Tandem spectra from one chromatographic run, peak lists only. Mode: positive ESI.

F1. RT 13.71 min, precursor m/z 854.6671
288.2283		55
338.2076		39
443.3512		115
679.5093		13
692.6050		16
826.6326		10
854.6634		999

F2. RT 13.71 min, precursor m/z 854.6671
135.0426		199
161.1081		44
261.2169		50
275.1463		53
294.3101		144
307.2614		91
313.1823		43
345.1630		47
361.1826		23
411.2401		136
434.3316		160
502.3318		258
503.6945		7
559.2235		37
615.5411		70
676.6766		43
854.6653		999

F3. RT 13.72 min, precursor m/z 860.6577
84.0171		16
179.1055		25
545.4219		18
555.1792		25
620.3474		20
624.8882		7
661.4738		28
705.5138		21
831.4569		37
860.6573		999

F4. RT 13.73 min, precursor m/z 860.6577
85.1033		84
95.0115		70
113.0208		50
164.0699		61
185.0374		59
204.0534		90
235.1452		50
341.1867		69
378.2228		56
419.3731		46
432.3836		144
433.3855		181
494.3079		135
502.4213		56
504.2932		104
508.3227		111
551.2545		73
860.6538		999

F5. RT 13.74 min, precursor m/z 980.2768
221.0841		313
222.0811		122
281.0517		177
295.1013		147
341.0171		193
355.0725		474
356.0694		198
371.1172		90
429.0844		999
430.0869		420
431.0726		67
433.0885		101
491.0570		65
503.1086		237
504.1067		282
505.1064		75
578.1250		83
980.2728		406

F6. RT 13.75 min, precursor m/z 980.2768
73.0462		717
147.0646		229
207.0303		237
208.0320		258
221.0835		703
222.0824		336
281.0503		709
283.0466		214
295.0998		222
296.1009		177
296.2216		169
341.0181		354
355.0681		999
356.0662		176
415.0367		161
429.0887		887
431.0796		184
503.1067		182

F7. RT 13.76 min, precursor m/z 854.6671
251.1581		80
310.3188		18
328.2180		11
386.1885		53
478.3091		17
674.6080		23
840.6119		30
854.6674		999

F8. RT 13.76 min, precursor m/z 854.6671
200.1645		82
350.9983		10
437.1914		90
531.3281		35
696.4575		24
810.6691		7
854.6661		999

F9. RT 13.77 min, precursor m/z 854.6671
109.0989		95
266.1434		79
353.1901		100
386.1409		178
389.2601		33
502.2720		55
503.3334		70
512.3117		62
528.4022		5
574.5457		80
674.6069		14
675.6270		9
810.6481		40
854.6688		999

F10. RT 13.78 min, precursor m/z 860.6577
66.0095		15
109.0994		19
126.0277		13
138.0873		12
202.0435		9
239.1271		7
410.2078		15
418.3628		14
420.3471		11
432.3813		28
433.3777		31
489.3542		6
494.3179		29
502.4220		8
652.6049		12
699.6005		13
777.5544		15
860.6562		999

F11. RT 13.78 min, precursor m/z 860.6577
67.0538		98
96.0175		133
112.0111		55
113.0212		75
126.0254		73
133.0996		90
141.0533		62
185.0418		143
418.3609		50
432.3825		108
433.3873		142
494.3075		136
495.3081		143
508.3196		60
533.3822		55
666.4812		48
681.5839		56
860.6542		999

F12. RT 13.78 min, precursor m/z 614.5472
73.0656		595
614.5434		999

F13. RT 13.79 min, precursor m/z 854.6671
543.3688		7
555.4393		44
587.4760		26
724.5186		28
854.6688		999

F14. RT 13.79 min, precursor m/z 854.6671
150.0639		69
194.0810		53
487.4119		52
544.4540		49
601.4691		53
630.4109		30
666.4902		8
836.6467		72
837.4006		24
854.6670		999

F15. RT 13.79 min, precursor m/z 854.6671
93.0312		242
197.1485		39
289.1389		31
488.3248		109
503.3372		27
504.3332		89
694.1331		35
799.5662		115
836.6604		70
854.6672		999

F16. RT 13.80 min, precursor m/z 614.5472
137.1297		710
193.0664		179
209.1279		59
245.0598		406
614.5424		999

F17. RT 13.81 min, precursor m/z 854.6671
138.0521		41
205.0981		81
419.3293		27
502.3405		18
758.3976		14
768.5853		29
854.6699		999

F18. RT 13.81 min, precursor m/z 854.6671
60.0799		50
287.0568		47
377.2875		19
502.3302		23
505.2563		55
536.0163		5
543.2972		67
615.4207		46
684.4022		30
693.5844		39
699.5178		15
730.5793		31
854.6675		999

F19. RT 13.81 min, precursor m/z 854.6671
98.0344		145
203.0513		123
211.0570		107
400.1619		87
478.3249		72
488.3168		19
502.3556		128
504.3483		20
599.3557		44
600.5043		108
632.5909		28
692.6193		25
692.7532		69
854.6678		999

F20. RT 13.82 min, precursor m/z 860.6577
185.0403		12
432.3899		15
674.5410		7
830.5765		11
860.6573		999

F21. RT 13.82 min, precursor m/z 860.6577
113.0180		11
126.0258		15
172.0364		12
181.0442		11
281.1128		27
339.1718		5
618.4769		13
650.4536		5
666.5545		8
680.5972		10
705.4772		9
784.6248		10
860.6569		999

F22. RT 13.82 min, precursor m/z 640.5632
171.1126		28
221.1511		145
260.0797		21
302.2481		31
373.2489		68
374.3439		58
459.2818		62
486.2444		125
600.2806		33
623.6119		39
624.5764		12
626.0300		8
640.5635		999

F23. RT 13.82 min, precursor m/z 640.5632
87.0421		179
97.0641		159
109.0991		422
137.1285		130
207.1534		235
267.9450		70
300.2900		126
326.3390		111
596.4095		43
596.5089		112
622.5557		199
640.5652		999

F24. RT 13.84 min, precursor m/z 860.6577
68.9934		6
95.0091		6
181.0530		12
244.2014		12
253.0426		22
419.3709		6
432.3786		17
461.2812		18
494.3055		10
506.3815		6
607.4381		24
748.5686		7
859.1092		13
860.6555		999

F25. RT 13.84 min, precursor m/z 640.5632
257.2313		32
516.5424		42
640.5637		999

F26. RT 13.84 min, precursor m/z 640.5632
57.0318		28
60.0438		61
72.0862		90
161.1304		138
164.0821		123
229.1537		260
282.2906		230
284.2844		53
300.2726		89
331.2652		33
456.3840		277
488.8774		11
640.5601		999

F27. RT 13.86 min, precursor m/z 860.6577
66.0077		18
82.0382		9
84.0169		13
95.0087		15
135.0780		25
297.0863		9
419.3147		14
431.3708		12
433.2837		22
439.3694		14
494.3014		18
502.4246		17
680.5945		15
681.6019		11
703.4755		6
787.6411		7
843.4451		10
860.6572		999

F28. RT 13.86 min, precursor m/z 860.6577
95.0092		60
112.0112		34
113.0206		51
157.0457		52
185.0399		149
432.3813		319
433.3797		121
440.2119		66
463.2968		41
481.2916		32
494.3067		156
495.3072		34
496.3249		35
502.4221		31
523.3074		38
600.3937		34
699.6118		49
860.6561		999

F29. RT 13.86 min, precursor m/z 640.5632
89.0601		60
283.2717		11
301.1747		35
313.2744		9
555.2400		35
585.4092		25
605.5902		16
612.4938		11
624.5842		5
640.5629		999

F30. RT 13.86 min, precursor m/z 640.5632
57.0694		102
91.0543		52
139.1114		184
205.1924		170
360.3250		116
640.5635		999

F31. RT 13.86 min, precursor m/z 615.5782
193.9163		41
243.2140		41
262.2486		181
271.2372		72
288.2649		46
317.2821		90
351.3046		20
492.3565		40
570.2819		53
570.5549		82
582.5536		33
598.5561		19
599.5663		63
600.5716		65
615.5762		999

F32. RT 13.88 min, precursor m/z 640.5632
60.0441		238
109.0996		108
119.0836		142
133.0850		194
238.2538		70
272.2570		76
286.2729		75
622.5462		54
640.5638		999

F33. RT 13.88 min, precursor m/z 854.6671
402.3070		9
428.3415		8
786.5891		22
819.6780		40
854.6685		999

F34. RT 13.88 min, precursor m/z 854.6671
60.0442		69
87.9804		49
150.0661		24
170.1050		82
290.2845		119
292.2065		80
308.2615		80
393.2198		30
410.3310		29
502.3382		62
503.7174		18
504.3336		55
530.3233		53
543.2714		73
603.3997		62
735.6308		52
836.6931		34
854.6653		999

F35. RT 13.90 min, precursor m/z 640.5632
95.0866		97
121.0457		39
185.1335		18
232.1663		34
252.2469		135
274.1181		65
283.2807		36
290.2507		50
457.3864		123
601.4330		61
640.5624		999

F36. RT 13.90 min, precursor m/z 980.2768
208.0290		228
221.0820		175
281.0521		665
282.0543		326
295.1012		312
296.0997		204
297.0993		161
355.0685		617
356.0654		205
429.0880		999
430.0887		463
431.0899		299
503.1066		772
504.1068		536
505.1083		285
506.1035		154
726.1536		156
980.2800		527

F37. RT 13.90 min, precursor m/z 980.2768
73.0476		257
147.0647		329
148.0632		98
207.0322		378
221.0826		540
222.0834		287
223.0798		104
281.0517		999
282.0516		408
341.0146		412
342.0185		194
355.0702		367
356.0705		290
357.0659		139
417.0398		81
429.0866		240
430.0891		173
504.1057		148

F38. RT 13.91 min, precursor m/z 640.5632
276.2339		13
286.2734		12
304.2820		14
326.3083		14
371.2711		18
479.2709		8
624.5862		21
640.5642		999

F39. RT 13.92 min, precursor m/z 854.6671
430.2873		6
562.0408		37
600.4193		26
719.5945		17
854.6666		999

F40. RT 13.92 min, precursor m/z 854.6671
129.1414		6
151.1486		7
183.1399		15
203.0503		17
243.1380		30
300.2867		9
313.2568		10
343.2368		14
503.3329		15
602.5090		10
751.5051		18
822.7545		5
854.6689		999

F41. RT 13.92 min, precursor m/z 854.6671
308.2594		47
471.3735		23
487.2960		20
501.3026		34
502.3318		165
503.3276		46
512.3254		5
516.7404		21
674.6069		66
726.5657		39
836.6484		29
837.6722		25
854.6694		999

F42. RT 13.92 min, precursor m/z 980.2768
147.0655		212
221.0850		417
222.0812		308
223.0776		110
281.0503		620
295.1032		281
341.0126		156
355.0703		999
356.0681		326
374.1027		94
429.0865		622
430.0892		246
431.0898		307
432.0901		111
503.1049		567
504.1076		736
505.1036		281
980.2710		844

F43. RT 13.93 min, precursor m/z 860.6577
101.0293		16
372.3230		10
646.5829		11
860.6580		999

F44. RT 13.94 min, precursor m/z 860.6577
84.0187		73
95.0127		99
96.0180		77
112.0112		125
113.0187		84
185.0428		138
202.0435		81
203.0515		113
299.2313		131
404.3493		60
432.3817		480
433.3849		73
462.2881		82
494.3070		286
495.3095		162
665.4714		97
732.6026		125
860.6567		999

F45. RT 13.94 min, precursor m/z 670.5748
143.0626		70
179.1457		25
222.1842		51
312.2961		86
319.2958		39
339.2248		63
402.2931		43
473.2510		41
537.2646		14
569.2390		20
576.5317		39
605.2572		30
635.6185		15
652.6234		34
653.6243		39
654.6079		18
655.5654		62
670.5735		999

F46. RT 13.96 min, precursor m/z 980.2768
73.0464		204
147.0651		344
207.0325		388
221.0840		833
222.0845		186
266.9971		173
281.0506		999
282.0529		237
341.0159		494
342.0187		219
355.0694		618
356.0691		191
357.0707		162
415.0376		286
416.0352		123
429.0871		313
430.0884		181
489.0528		130

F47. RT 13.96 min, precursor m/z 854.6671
263.7426		8
343.2366		9
428.8385		9
469.1795		26
474.9252		21
600.4265		11
671.4429		8
728.5747		8
812.4809		9
852.9390		6
854.6675		999

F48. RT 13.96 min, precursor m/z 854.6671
64.9752		51
87.0429		25
172.0918		9
343.3335		33
377.3414		12
418.3755		13
504.3344		15
563.5379		12
615.5073		5
648.5635		9
691.9101		11
692.6050		12
836.5975		31
854.6669		999

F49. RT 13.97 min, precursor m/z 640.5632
231.2157		7
255.2457		7
268.2691		8
317.2423		31
398.3598		12
480.4393		7
603.5309		7
608.4228		6
622.5582		10
624.5172		13
624.5846		58
625.5939		21
640.5627		999

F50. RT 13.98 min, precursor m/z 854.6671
137.0941		10
273.1382		34
415.0313		28
481.3671		6
529.3678		8
581.4716		14
639.5504		35
735.2932		5
780.6266		9
854.6674		999

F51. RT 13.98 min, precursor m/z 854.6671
58.0731		40
91.0545		126
107.0874		67
164.9213		67
203.0522		67
204.0596		117
348.3294		71
356.1545		46
502.3300		277
503.3289		105
517.4266		98
530.3274		52
566.3516		46
584.4521		48
601.4412		34
675.5987		77
838.5575		46
854.6674		999

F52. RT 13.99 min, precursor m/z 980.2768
221.0847		449
222.0862		168
281.0510		675
282.0503		218
283.0448		131
295.1020		128
341.0152		125
355.0693		733
356.0695		120
357.0664		185
369.1208		169
429.0880		999
430.0881		474
431.0879		202
503.1079		703
504.1047		310
505.1045		295
980.2753		844

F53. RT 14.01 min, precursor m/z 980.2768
73.0469		151
221.0836		347
281.0512		759
282.0527		199
295.1024		233
341.0191		134
355.0699		896
356.0731		213
357.0686		127
369.1249		73
429.0885		999
430.0901		435
431.0843		209
503.1057		706
504.1076		359
505.1070		231
965.2612		74
980.2758		711

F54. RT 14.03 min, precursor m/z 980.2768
207.0308		83
221.0838		253
222.0824		104
281.0512		714
282.0510		130
295.1030		249
355.0694		806
356.0696		226
357.0657		84
369.1223		90
370.1209		83
429.0893		999
430.0887		394
431.0857		305
503.1081		735
504.1084		420
505.1047		291
980.2747		703

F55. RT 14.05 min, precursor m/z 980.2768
73.0467		522
147.0647		494
207.0323		350
221.0840		851
222.0844		190
266.9986		180
281.0505		999
282.0519		335
295.1013		125
341.0168		654
342.0180		314
343.0181		112
355.0690		557
356.0693		292
357.0670		175
415.0363		230
429.0883		355
430.0878		215

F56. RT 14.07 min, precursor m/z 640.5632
60.0428		11
82.0660		10
237.2232		13
254.2456		19
255.2495		13
272.2573		28
286.2698		16
301.2945		10
304.2838		14
494.4526		14
588.5663		9
595.2880		15
606.5826		13
607.5743		17
622.4247		14
624.5909		46
625.5926		27
640.5634		999

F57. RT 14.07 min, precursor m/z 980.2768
73.0469		310
147.0651		402
207.0313		180
221.0837		682
222.0839		188
266.9977		191
281.0504		999
282.0508		249
283.0486		178
341.0168		514
342.0180		277
355.0694		623
356.0694		171
357.0700		113
415.0350		279
429.0891		275
430.0886		147
431.0835		129

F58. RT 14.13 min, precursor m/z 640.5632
60.0434		7
73.0279		14
74.0589		12
230.2446		11
237.2424		7
254.2504		14
268.2642		11
286.2181		7
306.2372		8
356.3486		15
414.3569		7
596.4677		8
606.5803		9
607.5874		7
624.5923		63
625.5941		30
640.5629		999

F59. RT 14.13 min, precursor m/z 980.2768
73.0464		129
147.0654		126
207.0326		137
221.0836		776
281.0510		964
282.0522		235
295.1021		198
355.0696		987
356.0688		476
357.0674		197
369.1210		170
429.0891		999
430.0874		690
431.0876		175
503.1069		834
504.1076		541
505.1035		411
980.2734		854

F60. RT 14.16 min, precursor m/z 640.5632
89.0604		16
133.0876		7
220.1387		9
247.0926		10
250.2515		11
254.2456		18
269.2663		6
330.3284		7
355.0542		10
376.3146		10
434.3986		6
459.2710		8
481.4082		12
559.3799		6
606.5898		16
624.5886		31
625.5936		14
640.5636		999

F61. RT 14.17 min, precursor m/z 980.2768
221.0834		436
281.0507		749
282.0514		152
283.0474		86
295.1007		244
341.0182		165
355.0687		772
356.0706		363
357.0656		134
369.1206		87
429.0885		836
430.0881		255
431.0880		319
503.1064		999
504.1079		350
505.1078		178
506.1068		85
980.2762		720

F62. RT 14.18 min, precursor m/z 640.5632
60.0455		23
81.0716		14
93.0682		8
167.1407		13
203.1412		8
250.2516		7
254.2442		51
272.2617		8
278.2881		13
282.2774		14
289.2457		10
295.2408		16
474.4267		8
569.4677		10
576.4410		9
622.6063		7
624.5930		40
640.5639		999

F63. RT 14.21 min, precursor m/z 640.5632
60.0441		26
74.0616		9
99.1153		13
126.1335		8
229.1913		8
231.2108		12
268.2589		8
288.2662		8
300.2881		11
345.8493		9
404.3154		11
430.3724		10
543.5028		9
606.5948		8
622.6059		12
624.5908		35
625.5998		14
640.5640		999

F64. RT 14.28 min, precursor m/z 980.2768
73.0462		170
221.0842		679
223.0803		99
281.0509		679
282.0506		207
295.1020		264
341.0171		166
355.0685		798
356.0713		327
357.0659		197
429.0886		999
430.0875		464
431.0868		262
432.0862		93
503.1068		772
504.1084		417
505.1055		345
980.2739		714

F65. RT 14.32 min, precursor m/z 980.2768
147.0642		86
207.0321		114
221.0849		475
281.0496		781
282.0497		147
295.1023		189
296.1024		113
355.0688		809
356.0690		238
357.0697		82
369.1223		92
429.0880		999
430.0890		473
431.0842		227
503.1078		606
504.1068		515
505.1064		226
980.2761		799

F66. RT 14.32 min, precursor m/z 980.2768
73.0464		331
147.0650		499
207.0319		219
221.0832		738
222.0849		121
281.0501		999
282.0498		223
283.0482		207
295.1027		131
341.0168		544
342.0167		121
355.0683		581
356.0715		219
415.0376		156
416.0359		131
429.0882		337
430.0870		200
431.0846		106

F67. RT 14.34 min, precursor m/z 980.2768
147.0654		117
221.0836		471
281.0506		659
282.0529		209
283.0435		87
295.1034		105
355.0683		871
356.0685		207
357.0675		104
369.1200		106
429.0878		999
430.0885		571
431.0871		206
432.0889		96
503.1065		770
504.1084		445
505.1044		195
980.2742		801

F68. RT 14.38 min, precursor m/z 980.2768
73.0468		372
147.0647		578
207.0315		276
221.0842		804
222.0835		198
266.9975		109
281.0506		999
282.0509		284
283.0485		167
295.1025		123
341.0156		656
342.0175		239
355.0694		622
356.0705		208
357.0645		108
415.0380		178
429.0881		521
430.0896		155

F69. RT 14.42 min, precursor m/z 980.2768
147.0644		141
221.0833		354
222.0840		155
281.0502		719
282.0539		146
283.0480		91
341.0151		200
355.0691		541
356.0706		280
357.0657		144
369.1185		166
429.0880		999
430.0869		449
431.0852		144
503.1053		755
504.1079		373
505.1056		146
980.2779		644

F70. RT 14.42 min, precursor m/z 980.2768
73.0463		460
147.0643		418
207.0325		336
221.0842		794
222.0840		180
281.0502		999
282.0516		234
283.0495		106
341.0160		527
342.0174		426
343.0139		168
355.0696		597
356.0695		269
357.0651		264
415.0356		214
416.0352		142
429.0867		380
430.0886		202

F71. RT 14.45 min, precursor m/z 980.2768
147.0630		96
221.0837		389
222.0849		107
281.0500		534
282.0500		188
283.0490		137
295.1034		230
296.1017		131
355.0706		511
356.0709		184
429.0879		999
430.0883		523
431.0871		127
503.1068		485
504.1094		251
505.1053		205
506.1071		91
980.2731		476

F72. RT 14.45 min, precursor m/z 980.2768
73.0465		483
147.0645		476
207.0326		204
221.0839		978
222.0834		239
223.0799		177
281.0508		999
282.0522		338
283.0507		104
295.1020		147
341.0165		679
342.0167		179
355.0682		718
356.0711		233
415.0347		260
416.0350		89
429.0885		356
430.0876		268

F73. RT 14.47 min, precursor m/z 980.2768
73.0466		338
147.0648		338
207.0301		149
221.0840		743
222.0862		134
281.0504		999
282.0522		330
283.0491		114
295.1023		162
341.0169		570
342.0172		202
343.0161		180
355.0689		743
356.0714		250
357.0686		116
415.0351		195
429.0893		342
430.0898		171

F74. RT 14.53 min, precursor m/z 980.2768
207.0324		128
221.0822		644
222.0874		134
281.0501		999
282.0530		251
283.0469		119
295.1024		224
355.0694		589
356.0692		263
357.0703		114
369.1216		154
429.0867		980
430.0894		468
431.0869		257
503.1063		749
504.1089		313
505.1113		291
980.2723		716

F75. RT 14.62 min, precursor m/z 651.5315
73.0639		83
89.0585		183
102.0681		55
111.1231		59
117.0892		68
133.0846		142
157.0847		52
166.0906		76
219.1221		87
278.2803		69
290.1509		59
353.2102		68
379.3232		81
434.3072		60
532.2446		54
558.5780		53
609.3085		62
651.5322		999

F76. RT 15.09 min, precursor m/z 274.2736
59.0487		638
70.0634		244
72.0867		433
84.9581		182
106.0881		843
112.1106		636
128.0533		283
149.9047		176
156.1407		127
156.8922		508
156.9197		79
165.8724		436
172.8623		167
199.1116		247
212.2359		638
228.8915		384
257.2663		999
274.2716		590

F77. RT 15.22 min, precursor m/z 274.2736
70.0664		581
98.9331		515
106.0877		162
132.0840		184
162.9174		202
170.9037		174
171.8523		576
172.8619		302
172.9427		148
185.8921		303
187.9071		266
200.9000		283
202.8852		181
212.2365		999
214.2411		418
215.8668		212
230.1393		173
274.2759		780

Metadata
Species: Tunicata
MS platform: 6545 Q-TOF LC/MS
Preparation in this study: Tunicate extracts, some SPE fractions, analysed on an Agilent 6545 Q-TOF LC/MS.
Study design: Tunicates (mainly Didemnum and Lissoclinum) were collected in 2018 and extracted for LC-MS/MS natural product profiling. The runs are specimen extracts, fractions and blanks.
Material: tunicate
Method: Agilent 6545 Q-TOF LC/MS
Study: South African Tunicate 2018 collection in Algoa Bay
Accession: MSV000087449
